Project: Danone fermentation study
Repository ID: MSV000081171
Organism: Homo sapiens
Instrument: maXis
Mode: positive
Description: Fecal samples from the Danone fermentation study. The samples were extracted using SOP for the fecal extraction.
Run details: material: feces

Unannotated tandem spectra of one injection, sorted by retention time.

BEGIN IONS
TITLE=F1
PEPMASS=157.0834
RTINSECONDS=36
157.0831 100
97.0288 15
112.0785 11
99.0452 11
97.0569 11
112.9593 6
134.0309 6
98.0115 5
133.9776 5
113.9605 5
END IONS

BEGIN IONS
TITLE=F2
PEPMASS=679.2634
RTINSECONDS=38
365.1390 100
337.1034 86
366.1323 23
338.1110 18
417.1473 6
540.4075 6
245.0847 6
489.9262 6
149.0602 5
507.0028 5
END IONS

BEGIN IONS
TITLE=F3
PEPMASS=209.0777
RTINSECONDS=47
209.0762 100
149.0564 14
158.9883 13
105.0334 12
166.0693 12
131.0758 11
176.9709 9
160.9757 9
171.0940 9
197.0496 7
END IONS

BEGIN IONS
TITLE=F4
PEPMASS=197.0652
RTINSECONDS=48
197.0665 100
182.0368 14
133.1064 13
175.0954 12
98.0585 11
189.1169 11
152.0724 10
140.0424 9
179.1193 9
151.0559 9
END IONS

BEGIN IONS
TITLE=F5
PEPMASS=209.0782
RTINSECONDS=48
209.0763 100
149.0611 19
105.0359 11
187.0310 11
165.0516 9
97.9891 8
127.9640 8
131.0479 8
187.9114 8
144.0403 7
END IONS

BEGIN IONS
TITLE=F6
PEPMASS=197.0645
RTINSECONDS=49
197.0653 100
140.0469 15
182.0476 9
89.0640 9
132.0435 8
149.0256 7
121.0291 7
141.0482 7
105.0310 6
192.9792 6
END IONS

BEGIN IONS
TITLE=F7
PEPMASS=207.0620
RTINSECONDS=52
207.0632 100
105.0326 17
173.0470 13
162.0361 12
204.1520 12
77.0400 11
205.0628 10
149.0801 9
190.1029 9
148.0829 8
END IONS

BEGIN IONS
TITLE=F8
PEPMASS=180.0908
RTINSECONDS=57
180.0912 100
171.0855 44
118.0476 20
144.0627 17
124.0478 15
83.0836 12
151.0730 7
171.1215 7
168.0999 6
144.1096 6
END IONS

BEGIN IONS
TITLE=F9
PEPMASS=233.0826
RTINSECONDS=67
233.0807 100
218.0684 13
132.9574 8
118.0449 8
148.0470 7
149.0154 7
191.0654 6
185.0519 6
179.0032 5
159.0090 5
END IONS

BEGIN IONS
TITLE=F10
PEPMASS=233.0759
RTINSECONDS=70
233.0775 100
209.0620 25
105.0326 19
215.0188 16
197.0212 12
185.0274 9
155.0612 9
206.0133 6
207.1394 6
179.0030 6
END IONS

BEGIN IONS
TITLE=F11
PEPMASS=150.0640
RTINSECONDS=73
105.0328 100
150.0619 73
135.1048 40
138.0457 31
122.0183 25
110.0066 18
135.0487 17
133.0645 17
95.0487 16
117.0345 14
END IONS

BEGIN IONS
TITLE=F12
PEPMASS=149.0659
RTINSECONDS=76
105.0351 100
138.0468 11
125.0466 9
END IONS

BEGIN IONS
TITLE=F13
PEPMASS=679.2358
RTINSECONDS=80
365.1344 100
337.1062 65
366.1407 24
338.1176 12
566.3024 6
499.1259 6
143.0706 4
520.9259 4
149.0555 4
360.1328 4
END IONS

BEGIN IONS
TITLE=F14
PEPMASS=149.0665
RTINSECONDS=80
105.0342 100
135.1031 29
77.0385 16
126.0407 13
78.9983 10
END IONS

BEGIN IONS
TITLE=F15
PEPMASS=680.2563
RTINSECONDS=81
365.1361 100
337.1044 59
366.1360 28
338.1077 18
337.0641 5
291.0891 5
534.0402 5
328.0704 4
221.1037 4
262.1064 4
END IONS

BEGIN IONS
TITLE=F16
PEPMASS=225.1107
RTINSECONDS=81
225.1082 100
221.0259 13
85.0266 8
175.0182 8
207.1311 8
165.1150 7
182.9897 7
184.0747 7
123.0884 6
182.0244 6
END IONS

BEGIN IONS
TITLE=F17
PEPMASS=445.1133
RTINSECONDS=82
291.0874 100
266.9396 93
308.0943 75
196.0059 70
192.0372 66
268.0589 66
290.0190 66
293.0694 66
291.0463 64
280.9778 61
END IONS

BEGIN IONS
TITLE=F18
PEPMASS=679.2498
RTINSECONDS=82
365.1381 100
337.1042 53
366.1378 16
338.1078 14
201.1909 6
671.0362 5
273.0870 5
365.0427 5
443.0275 4
571.5040 4
END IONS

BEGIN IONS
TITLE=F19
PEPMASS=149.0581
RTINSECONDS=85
149.0592 100
105.0328 11
137.0608 4
105.0153 4
135.0317 3
114.0180 3
122.0211 3
132.0943 3
135.1044 2
END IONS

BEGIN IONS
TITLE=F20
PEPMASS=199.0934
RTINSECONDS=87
199.0926 100
181.0841 25
176.9696 19
176.0118 17
166.0401 13
182.0978 12
125.0010 11
174.9785 11
84.9592 11
181.0431 10
END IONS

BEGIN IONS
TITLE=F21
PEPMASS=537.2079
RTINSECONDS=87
337.1046 100
225.1124 14
338.1086 10
223.0898 5
339.1151 5
403.0652 4
355.1183 4
326.0266 3
437.5329 3
284.0585 3
END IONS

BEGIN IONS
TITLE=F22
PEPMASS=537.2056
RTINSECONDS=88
337.1057 100
338.1076 26
225.1064 16
337.0652 6
216.0650 5
311.0336 5
537.2038 5
238.0163 5
257.0660 4
331.0819 4
END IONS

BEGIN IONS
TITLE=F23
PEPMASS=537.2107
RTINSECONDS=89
337.1053 100
338.1070 15
225.1046 13
223.0939 7
139.0400 4
193.0555 3
199.0357 3
END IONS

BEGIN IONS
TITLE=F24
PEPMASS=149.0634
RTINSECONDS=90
105.0338 100
79.0011 30
138.0517 28
125.0185 26
78.0149 25
84.0318 23
116.0027 20
97.9910 19
126.9927 19
145.0076 19
END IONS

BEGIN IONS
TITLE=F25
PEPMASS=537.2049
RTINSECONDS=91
337.1043 100
338.1079 26
225.1099 18
339.1190 8
223.0982 5
END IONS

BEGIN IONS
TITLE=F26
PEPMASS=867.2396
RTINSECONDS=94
445.1091 100
446.1111 32
447.1179 14
436.0222 10
292.0910 8
293.0596 8
632.5433 8
535.6631 7
291.0810 7
356.1228 7
END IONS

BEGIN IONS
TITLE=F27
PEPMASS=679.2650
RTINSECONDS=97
365.1341 100
337.1024 66
366.1384 20
338.1045 19
357.0889 6
453.1172 6
297.0460 6
369.0292 6
561.0834 6
535.5823 6
END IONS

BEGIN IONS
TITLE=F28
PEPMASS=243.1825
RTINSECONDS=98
243.1820 100
102.0908 30
123.1201 12
231.0508 8
232.0465 7
225.1490 7
111.0577 7
172.9558 6
206.0678 6
125.0968 6
END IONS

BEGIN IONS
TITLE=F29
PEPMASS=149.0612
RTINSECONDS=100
149.0588 100
105.0340 21
112.9894 4
100.0693 3
135.1016 3
138.9878 2
127.9728 2
END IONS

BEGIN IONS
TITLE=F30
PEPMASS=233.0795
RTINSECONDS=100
233.0788 100
105.0352 31
227.0199 15
157.0423 12
209.0673 10
190.9530 9
109.0656 9
172.9535 8
194.9485 8
153.0025 6
END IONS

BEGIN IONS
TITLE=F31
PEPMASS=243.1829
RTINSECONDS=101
243.1821 100
102.0906 36
166.0639 14
191.0204 12
207.1418 10
224.0353 9
123.1191 9
161.0278 9
208.1084 8
95.0873 8
END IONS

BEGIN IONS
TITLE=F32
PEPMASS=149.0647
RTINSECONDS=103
105.0347 100
95.0506 13
121.1039 12
136.0505 11
88.0169 10
100.0759 9
122.0192 9
146.0166 6
END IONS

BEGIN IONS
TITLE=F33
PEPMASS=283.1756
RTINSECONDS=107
133.0869 100
89.0603 42
177.1120 14
261.0620 13
151.0399 12
207.0776 11
107.0343 10
183.1653 10
281.2094 10
134.0853 9
END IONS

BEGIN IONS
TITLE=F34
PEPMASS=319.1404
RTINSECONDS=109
319.1387 100
302.1239 22
303.1512 13
151.0620 9
277.1313 9
210.0869 9
238.0395 8
105.0384 8
259.0672 7
236.9611 7
END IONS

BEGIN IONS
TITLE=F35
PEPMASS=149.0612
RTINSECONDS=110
149.0591 100
105.0331 25
112.0240 5
133.1044 4
106.0347 4
115.0350 3
137.9893 3
114.0918 2
135.1032 2
END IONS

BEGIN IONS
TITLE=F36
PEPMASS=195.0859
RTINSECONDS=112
195.0886 100
135.0428 14
172.0222 9
138.0683 8
138.0397 6
179.1056 6
174.9204 5
107.0483 4
169.0043 4
156.8380 4
END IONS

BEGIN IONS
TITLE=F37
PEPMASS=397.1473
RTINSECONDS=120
397.1500 100
395.1624 19
337.1103 18
219.0620 17
313.1090 14
234.0828 13
213.0679 11
235.0522 10
293.1243 9
381.1801 9
END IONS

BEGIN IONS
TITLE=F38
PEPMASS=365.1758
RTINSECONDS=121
365.1771 100
347.1719 28
195.0814 18
167.0715 16
283.0874 11
320.1715 10
223.0663 10
179.0286 8
155.0755 8
217.0976 8
END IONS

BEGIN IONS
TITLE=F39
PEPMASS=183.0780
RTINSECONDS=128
183.0756 100
161.0640 22
159.9664 18
139.0458 12
139.9895 10
85.0652 9
127.0746 8
127.0475 8
166.0500 8
123.0788 7
END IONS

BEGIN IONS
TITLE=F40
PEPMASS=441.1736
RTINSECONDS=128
441.1749 100
330.0344 12
242.0854 10
281.0770 10
215.0255 9
278.0967 9
132.0811 9
239.1216 9
334.0975 9
299.0950 8
END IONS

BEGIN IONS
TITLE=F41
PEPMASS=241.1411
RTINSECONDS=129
241.1437 100
202.1084 11
222.0684 10
114.0936 8
226.0531 8
125.0949 8
220.0678 8
173.0186 8
187.0505 8
142.9653 7
END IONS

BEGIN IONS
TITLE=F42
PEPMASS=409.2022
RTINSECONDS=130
409.2058 100
391.1988 23
226.0804 11
339.2164 9
116.0687 8
251.1269 8
326.1907 8
256.0290 8
135.1069 7
289.0933 7
END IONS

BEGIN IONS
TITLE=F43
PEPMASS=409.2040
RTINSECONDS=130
409.2033 100
391.1870 41
392.2015 11
407.1589 9
179.0181 8
306.0196 8
247.0899 7
294.0634 6
391.1463 6
239.0209 5
END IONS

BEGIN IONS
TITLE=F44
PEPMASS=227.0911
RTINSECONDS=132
181.0501 100
155.0701 69
227.0945 67
209.0773 47
156.0717 23
161.9710 16
112.0797 15
173.0796 14
182.0561 13
127.1004 12
END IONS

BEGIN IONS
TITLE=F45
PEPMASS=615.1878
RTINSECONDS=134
337.1047 100
338.1073 16
301.0711 13
338.0624 4
302.0670 4
339.1068 3
END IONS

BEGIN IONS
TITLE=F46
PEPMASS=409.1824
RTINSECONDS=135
409.1871 100
391.2000 8
407.1967 8
124.0399 7
261.0249 7
268.0820 7
339.2420 7
389.1152 6
267.1607 6
332.1560 6
END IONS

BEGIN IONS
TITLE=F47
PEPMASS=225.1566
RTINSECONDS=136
225.1581 100
207.1490 42
179.1524 10
166.0615 8
208.1394 8
207.0838 7
161.9693 7
145.1034 5
99.0424 5
165.0829 5
END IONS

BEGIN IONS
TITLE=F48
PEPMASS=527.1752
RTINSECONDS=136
527.1776 100
337.1006 29
123.0876 10
128.9901 9
460.0300 9
165.0568 9
524.6833 9
370.8365 9
437.1702 9
369.1597 8
END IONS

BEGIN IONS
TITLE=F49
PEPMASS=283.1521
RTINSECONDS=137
283.1502 100
265.1398 12
281.1320 7
243.1450 5
143.0955 5
97.0647 4
166.1247 4
163.1130 4
205.0685 4
159.0856 3
END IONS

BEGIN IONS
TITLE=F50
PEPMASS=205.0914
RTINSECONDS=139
205.0905 100
136.0361 11
183.0757 11
190.0627 9
181.0850 8
141.0570 7
181.0387 7
125.0405 6
142.0060 6
163.1152 5
END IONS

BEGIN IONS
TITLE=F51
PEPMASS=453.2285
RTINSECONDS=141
453.2283 100
451.2214 22
165.1090 10
380.1110 10
377.1161 9
96.0427 9
125.1045 9
389.1564 8
436.2206 8
346.1615 8
END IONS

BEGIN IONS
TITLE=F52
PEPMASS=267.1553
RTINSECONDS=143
267.1548 100
135.0632 10
221.1263 9
228.9677 9
209.1225 9
241.1594 9
208.1112 8
204.1313 8
161.0459 8
121.0756 8
END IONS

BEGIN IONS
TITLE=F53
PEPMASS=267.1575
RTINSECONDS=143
267.1558 100
121.0976 10
209.1158 10
222.1175 10
249.1415 10
252.0203 9
101.0641 8
189.0735 8
149.0889 7
177.0060 7
END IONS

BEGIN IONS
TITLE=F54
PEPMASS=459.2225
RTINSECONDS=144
225.0955 100
441.2247 77
147.0435 53
149.0602 53
381.1558 53
193.0491 52
209.0853 51
207.0819 45
457.2454 45
227.0599 44
END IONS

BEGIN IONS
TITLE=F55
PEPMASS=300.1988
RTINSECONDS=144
193.1375 100
300.2006 72
102.0931 56
202.1068 44
123.1173 42
145.0523 21
193.1087 18
203.1086 14
216.1180 14
194.1399 10
END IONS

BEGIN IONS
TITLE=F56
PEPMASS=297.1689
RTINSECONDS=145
297.1675 100
159.0697 11
145.0521 10
277.0845 10
165.1073 10
167.1479 9
217.8121 9
281.1107 9
115.0507 8
272.1153 8
END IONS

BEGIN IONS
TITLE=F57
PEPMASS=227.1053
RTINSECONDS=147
227.1045 100
191.1085 40
121.0996 31
209.1155 23
105.0336 19
182.1210 18
183.0799 18
195.0573 18
149.0894 17
205.0883 17
END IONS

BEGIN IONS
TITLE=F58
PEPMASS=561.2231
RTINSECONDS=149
387.1322 100
249.0646 30
231.0538 29
388.1329 19
213.0442 17
405.1451 6
232.0585 5
337.0970 4
406.1464 4
401.1705 4
END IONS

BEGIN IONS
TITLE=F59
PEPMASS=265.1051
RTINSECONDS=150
265.1023 100
207.0976 84
173.0531 16
106.0384 16
139.0818 14
195.9991 11
191.0643 11
151.8170 10
219.0792 10
152.0638 9
END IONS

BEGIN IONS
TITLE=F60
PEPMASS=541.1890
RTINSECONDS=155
541.1906 100
337.1044 24
507.5002 23
269.1166 19
495.1477 16
539.2719 15
508.0119 14
181.0484 14
519.7936 14
522.0756 14
END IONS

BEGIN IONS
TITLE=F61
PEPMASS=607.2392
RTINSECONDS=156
365.1365 100
607.2316 96
605.2250 81
337.1070 41
446.1853 15
291.0985 14
267.1505 13
598.1389 12
191.1068 11
366.1478 11
END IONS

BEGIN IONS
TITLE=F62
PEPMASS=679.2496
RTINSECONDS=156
365.1364 100
337.1049 87
366.1337 21
338.1141 10
535.1371 8
151.0412 8
369.1823 8
107.0807 7
173.1204 7
501.0147 6
END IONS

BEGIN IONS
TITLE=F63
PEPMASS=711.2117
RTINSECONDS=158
711.2163 100
549.1558 49
550.1654 25
549.1983 21
527.1412 15
403.1319 13
283.0841 11
443.2248 11
339.0885 10
251.0174 10
END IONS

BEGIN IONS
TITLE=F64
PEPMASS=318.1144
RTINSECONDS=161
149.0581 100
150.0628 77
106.0379 26
318.1167 22
306.0966 20
245.0790 20
305.0942 18
218.0512 18
258.0838 18
287.1302 17
END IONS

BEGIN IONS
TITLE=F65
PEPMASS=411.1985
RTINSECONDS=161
411.1985 100
409.2280 20
227.1201 8
204.0647 7
223.0757 6
350.0368 6
408.7444 6
409.1502 6
363.1220 6
342.1269 5
END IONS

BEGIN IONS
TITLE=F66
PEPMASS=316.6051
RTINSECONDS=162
149.0596 100
150.0630 14
105.0335 10
305.0977 10
177.0500 7
249.1103 5
314.0995 3
END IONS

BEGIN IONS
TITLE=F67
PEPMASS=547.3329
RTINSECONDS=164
133.0850 100
547.3255 91
337.1058 66
89.0609 55
177.1128 47
545.2000 38
338.1078 18
545.2580 14
151.0453 10
372.2108 10
END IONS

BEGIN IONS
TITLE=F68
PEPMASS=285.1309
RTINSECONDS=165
145.0571 100
283.1465 92
215.0723 87
267.1177 70
250.1420 69
119.0771 67
185.0924 64
263.1009 64
132.9978 54
221.1503 54
END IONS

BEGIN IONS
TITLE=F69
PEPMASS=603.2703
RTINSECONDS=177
415.1638 100
263.0801 42
245.0694 35
416.1671 21
227.0583 15
433.1724 6
264.0821 4
246.0718 4
209.0489 3
END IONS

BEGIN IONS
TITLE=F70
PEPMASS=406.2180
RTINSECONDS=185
406.2206 100
395.2350 13
233.1092 11
167.1069 11
328.1103 11
404.6737 11
298.0783 10
346.1318 10
386.0987 10
161.1400 10
END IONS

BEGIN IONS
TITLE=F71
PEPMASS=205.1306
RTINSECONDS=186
205.1288 100
178.1185 15
79.0537 8
137.1370 8
179.0241 8
189.0480 8
196.1224 8
106.0361 8
105.0363 7
149.0253 7
END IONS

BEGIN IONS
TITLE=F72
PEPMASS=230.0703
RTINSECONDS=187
230.0713 100
105.0330 89
215.0216 64
197.0134 47
149.0606 23
150.0628 19
179.0021 16
181.0377 9
163.0272 8
207.0559 8
END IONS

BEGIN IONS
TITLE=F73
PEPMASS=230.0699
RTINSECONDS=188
230.0707 100
105.0331 57
215.0231 40
197.0121 29
149.0587 20
150.0643 11
179.0004 11
207.0546 9
163.0274 9
160.9898 6
END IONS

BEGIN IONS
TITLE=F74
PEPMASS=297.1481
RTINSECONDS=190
279.1371 100
297.1436 92
237.0920 52
223.0771 38
211.0757 35
280.1407 33
199.0759 28
99.0796 27
261.1290 27
261.1839 25
END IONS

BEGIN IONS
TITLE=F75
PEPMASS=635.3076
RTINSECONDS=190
343.1657 100
635.3043 52
344.1645 26
633.3564 13
247.0829 9
137.0601 8
241.0725 7
352.1353 6
363.1658 6
280.1140 6
END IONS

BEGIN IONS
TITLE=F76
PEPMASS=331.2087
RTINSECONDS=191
331.2087 100
149.0591 42
329.1895 8
150.0609 6
255.1189 5
105.0330 5
285.0482 5
300.3394 5
282.0621 4
301.1115 4
END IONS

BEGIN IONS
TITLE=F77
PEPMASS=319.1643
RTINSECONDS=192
166.0863 100
148.0762 76
301.1567 63
319.1683 53
194.0826 51
273.1608 50
291.1739 21
176.0711 13
167.0889 13
299.1481 12
END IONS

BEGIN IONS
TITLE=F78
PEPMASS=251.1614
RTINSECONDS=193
251.1623 100
247.0874 14
95.0848 13
229.0338 11
196.1003 10
233.1256 10
191.1074 10
162.9834 10
219.0388 9
222.0670 9
END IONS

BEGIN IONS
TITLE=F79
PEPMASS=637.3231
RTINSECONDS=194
344.1726 100
637.3156 64
343.1657 50
634.3506 39
323.1494 29
321.1691 20
345.1826 19
469.2574 18
337.1006 16
211.1273 15
END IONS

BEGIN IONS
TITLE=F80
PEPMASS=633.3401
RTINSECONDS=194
633.3404 100
337.1069 24
321.1695 23
343.1726 18
623.3484 14
344.1793 14
319.1514 14
323.1431 12
552.1163 11
630.2649 11
END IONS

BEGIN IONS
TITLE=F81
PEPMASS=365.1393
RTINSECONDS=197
365.1355 100
363.1762 6
363.1332 4
291.1592 3
251.1285 3
363.2098 3
307.1396 3
309.2020 3
141.0947 3
167.0677 2
END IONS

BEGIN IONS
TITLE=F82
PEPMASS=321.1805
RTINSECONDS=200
321.1764 100
150.0907 56
303.1705 49
196.0964 47
136.0751 47
168.1008 41
293.1867 35
126.0900 29
178.0886 26
319.1466 22
END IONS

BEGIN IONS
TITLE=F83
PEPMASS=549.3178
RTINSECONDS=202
337.1038 100
338.1106 38
233.0747 24
232.1369 13
510.0973 12
133.0868 10
221.1357 9
247.0940 9
464.6752 8
210.1217 8
END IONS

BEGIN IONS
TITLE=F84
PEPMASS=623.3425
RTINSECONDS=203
466.2346 100
591.3163 82
467.2386 49
592.3131 48
468.2419 40
338.1046 16
311.1416 14
344.1727 14
591.2715 14
621.2964 14
END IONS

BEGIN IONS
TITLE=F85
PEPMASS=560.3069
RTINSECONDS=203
337.1067 100
560.3143 54
177.1130 32
149.0584 21
338.1067 17
335.1820 17
333.1686 16
558.2363 14
89.0572 13
209.0564 13
END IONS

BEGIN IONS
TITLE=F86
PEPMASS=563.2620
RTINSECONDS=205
337.1055 100
249.1468 43
338.1150 15
177.1093 13
233.0745 11
335.1827 9
221.1358 9
561.2833 8
280.0371 6
329.0327 5
END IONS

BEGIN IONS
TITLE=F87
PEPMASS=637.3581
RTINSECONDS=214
466.2321 100
637.3581 65
467.2409 64
591.3165 60
468.2546 32
592.3244 31
343.1590 19
438.2055 16
344.1704 16
320.1523 14
END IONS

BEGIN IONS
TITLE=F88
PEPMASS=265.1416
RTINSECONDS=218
265.1410 100
205.0770 10
85.0680 10
152.0718 9
157.0169 9
221.0714 8
157.0000 7
182.0938 7
99.9865 7
147.0443 7
END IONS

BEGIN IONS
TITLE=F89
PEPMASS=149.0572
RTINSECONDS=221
149.0599 100
105.0332 28
146.0400 5
134.0603 4
135.1028 4
126.0461 3
END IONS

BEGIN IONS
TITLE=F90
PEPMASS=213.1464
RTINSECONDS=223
213.1449 100
147.0589 11
184.0885 11
105.0311 9
99.0435 8
106.0401 8
123.0444 8
169.0836 8
210.1117 8
200.1082 7
END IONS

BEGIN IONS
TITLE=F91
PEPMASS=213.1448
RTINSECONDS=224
213.1454 100
130.0851 23
176.1541 10
136.1204 8
169.0163 8
124.0355 8
205.1134 8
96.0506 8
153.1224 8
207.0855 7
END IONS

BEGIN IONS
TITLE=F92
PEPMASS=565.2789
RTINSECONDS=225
337.1035 100
338.1094 20
563.3461 12
249.1420 11
563.1998 11
563.2903 10
251.1661 8
177.1136 7
335.1851 7
267.1594 7
END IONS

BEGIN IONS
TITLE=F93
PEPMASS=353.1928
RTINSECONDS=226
351.2137 100
353.1938 49
351.1754 23
163.1149 13
335.1946 13
139.0620 12
219.0250 12
216.0859 12
161.1090 11
231.0220 10
END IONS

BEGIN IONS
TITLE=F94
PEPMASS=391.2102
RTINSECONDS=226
391.2058 100
373.2239 65
355.2115 29
213.1102 26
111.0838 22
231.1257 19
389.1950 19
325.1030 18
389.2660 18
374.2227 16
END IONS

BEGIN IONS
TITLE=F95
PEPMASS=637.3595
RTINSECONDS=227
466.2390 100
467.2384 92
468.2505 78
591.3164 75
344.1747 62
593.3329 54
637.3553 49
469.2478 42
592.3242 39
285.1646 24
END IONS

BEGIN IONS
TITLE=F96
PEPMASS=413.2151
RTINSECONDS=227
413.2173 100
411.1992 17
191.0655 11
395.2007 10
393.2765 10
179.0340 9
411.1709 8
164.0753 8
105.0315 8
305.0464 8
END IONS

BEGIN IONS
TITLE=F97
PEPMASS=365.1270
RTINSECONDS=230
363.2088 100
325.1488 52
105.0478 49
283.1359 48
123.1191 42
130.0558 42
363.1280 41
145.1002 38
247.0904 38
250.1918 38
END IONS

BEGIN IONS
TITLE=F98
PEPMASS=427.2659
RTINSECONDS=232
427.2682 100
117.0971 12
273.0860 10
99.0441 9
397.7087 9
411.2379 8
175.1415 8
236.0241 8
127.0126 8
261.1072 8
END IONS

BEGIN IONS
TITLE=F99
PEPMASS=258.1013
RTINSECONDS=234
163.0747 100
105.0323 89
215.0241 69
164.0764 36
106.0371 34
197.0148 24
240.1325 22
167.1090 21
83.0889 18
216.0233 16
END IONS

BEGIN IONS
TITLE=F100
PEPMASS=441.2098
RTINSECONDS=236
441.2150 100
425.3140 15
267.1202 13
400.1122 11
210.1012 9
182.0638 9
163.0954 8
301.2079 8
217.1220 8
169.1035 7
END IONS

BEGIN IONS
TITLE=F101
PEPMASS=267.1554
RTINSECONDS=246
267.1560 100
164.0679 3
221.1193 2
227.8790 2
154.9468 2
183.0971 2
207.1359 2
159.0103 2
208.9439 2
139.0396 2
END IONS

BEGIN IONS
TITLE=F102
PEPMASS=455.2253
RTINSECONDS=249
455.2280 100
267.1206 17
140.0707 9
453.2354 8
367.7879 8
211.0795 6
435.2534 6
453.1773 6
263.2007 5
129.0901 5
END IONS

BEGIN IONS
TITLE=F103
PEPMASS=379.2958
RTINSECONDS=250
379.2977 100
361.2882 73
362.2878 37
377.2359 12
147.0804 11
163.0792 10
344.2564 9
245.1931 9
203.1076 9
217.1626 8
END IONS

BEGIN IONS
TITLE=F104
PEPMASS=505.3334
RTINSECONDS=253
505.3366 100
503.2670 11
233.0709 7
503.2274 7
277.1537 7
228.1129 7
307.1857 6
305.9524 6
261.1135 6
466.7477 6
END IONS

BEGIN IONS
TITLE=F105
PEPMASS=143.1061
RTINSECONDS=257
143.1043 100
84.9563 10
124.0864 8
131.9740 7
97.9690 6
118.9988 6
121.9683 5
107.0840 5
81.0716 5
END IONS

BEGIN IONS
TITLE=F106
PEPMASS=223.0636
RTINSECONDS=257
223.0646 100
209.0131 39
132.9556 32
210.1157 32
127.0786 29
200.0982 28
121.0788 27
149.0538 27
107.0884 25
136.0787 24
END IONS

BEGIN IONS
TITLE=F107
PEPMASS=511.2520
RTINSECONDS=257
511.2506 100
509.2280 19
509.2643 16
285.0955 10
167.1085 8
348.2397 8
369.2178 8
220.1638 7
433.9667 7
227.1641 7
END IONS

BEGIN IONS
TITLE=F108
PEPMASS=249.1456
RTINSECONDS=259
249.1455 100
137.0233 19
215.0168 12
185.0528 10
179.1098 10
201.0490 9
226.0205 7
117.0915 7
138.1268 7
113.0607 6
END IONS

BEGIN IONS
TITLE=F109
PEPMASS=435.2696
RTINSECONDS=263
435.2695 100
433.2502 31
359.1161 10
222.1268 8
375.2114 8
433.1461 8
121.0490 7
389.2299 7
386.0667 7
384.9206 6
END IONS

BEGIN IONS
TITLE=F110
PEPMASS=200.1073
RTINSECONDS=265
200.1088 100
109.0561 31
91.0557 11
182.1691 10
114.9467 10
168.0567 10
163.1446 9
185.0619 9
112.0858 9
185.0913 8
END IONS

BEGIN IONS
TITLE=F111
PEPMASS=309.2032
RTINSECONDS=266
309.2074 100
307.1474 14
307.1905 14
270.9144 10
245.0191 9
291.1927 9
139.1096 9
153.0525 9
175.1098 9
301.1623 9
END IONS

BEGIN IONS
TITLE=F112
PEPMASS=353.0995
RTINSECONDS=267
353.0984 100
351.2169 5
322.2267 2
166.8986 2
333.1523 1
227.0688 1
240.1303 1
231.0975 1
351.1792 1
131.0474 1
END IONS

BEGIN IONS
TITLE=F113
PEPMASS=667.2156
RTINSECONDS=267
353.0983 100
337.1037 41
354.1039 20
338.1068 10
355.1077 4
END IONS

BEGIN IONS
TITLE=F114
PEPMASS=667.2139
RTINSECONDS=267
353.0997 100
337.1049 43
354.1037 21
338.1064 10
361.1921 5
180.1055 4
336.9772 3
366.1114 3
648.5345 3
END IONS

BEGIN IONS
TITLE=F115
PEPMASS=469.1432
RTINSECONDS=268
469.1472 100
467.2546 11
93.0661 9
275.1719 8
311.9653 7
302.1821 7
365.1319 7
467.2849 7
233.0785 6
466.2490 6
END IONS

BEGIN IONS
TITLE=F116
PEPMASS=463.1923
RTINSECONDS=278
461.2890 100
461.2279 57
191.0386 32
251.1161 31
349.2170 31
291.1548 30
383.1765 29
191.0870 28
293.1728 28
345.1166 28
END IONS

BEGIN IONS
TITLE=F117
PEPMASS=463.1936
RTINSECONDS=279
463.1972 100
461.2917 18
460.3239 15
219.1730 13
292.1638 12
289.2328 12
233.0782 10
202.1245 10
211.1443 10
301.2227 10
END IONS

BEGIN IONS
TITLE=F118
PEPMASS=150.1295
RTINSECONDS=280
150.1277 100
135.1028 20
134.1013 3
122.0186 3
105.0386 3
107.0856 2
120.0774 2
134.1419 1
104.0056 1
106.0386 1
END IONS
